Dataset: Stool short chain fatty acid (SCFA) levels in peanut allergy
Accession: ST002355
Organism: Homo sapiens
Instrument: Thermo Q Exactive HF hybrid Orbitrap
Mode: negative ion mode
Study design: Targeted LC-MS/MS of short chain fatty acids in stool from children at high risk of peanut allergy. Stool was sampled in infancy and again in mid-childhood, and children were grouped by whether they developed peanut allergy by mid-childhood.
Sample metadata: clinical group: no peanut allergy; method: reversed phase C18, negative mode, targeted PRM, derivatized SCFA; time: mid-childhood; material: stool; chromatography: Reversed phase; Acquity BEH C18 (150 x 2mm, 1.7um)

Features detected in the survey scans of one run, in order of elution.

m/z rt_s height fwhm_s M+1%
219.131 495 1.2e4 1 -
248.887 495 1.0e4 1 -
219.128 495 9.2e3 1 -
489.830 495 7.9e3 5 -
210.937 495 7.2e3 2 -
296.891 495 9.6e3 14 -
393.106 495 8.3e3 2 -
388.874 495 8.2e3 28 -
180.923 495 2.7e4 18 -
420.842 495 2.5e4 60 -
282.950 495 1.1e4 59 -
322.975 495 1.0e4 2 -
339.911 495 7.8e3 2 -
168.030 495 1.2e4 12 -
158.014 495 6.0e3 2 -
199.939 495 5.9e3 3 -
295.729 495 5.4e3 2 -
322.160 496 2.7e4 4 -
307.856 496 1.4e4 58 -
196.947 496 1.0e4 29 -
414.891 496 8.5e3 10 -
234.934 496 7.2e3 44 -
392.847 496 6.1e3 7 -
249.905 496 5.8e3 13 -
445.112 496 1.1e4 2 -
189.053 496 6.8e3 2 -
323.939 496 5.5e3 8 -
235.864 496 7.3e3 3 -
339.911 497 1.0e4 3 -
174.002 497 7.1e3 58 -
444.892 497 5.6e3 12 -
180.813 497 5.4e3 1 -
293.885 497 1.5e4 58 -
199.899 497 7.5e3 2 -
255.070 497 6.8e3 7 -
174.996 497 2.3e4 15 -
232.935 497 2.2e4 77 -
226.918 497 2.0e4 61 -
266.924 497 1.6e4 60 -
235.990 497 1.3e4 12 -
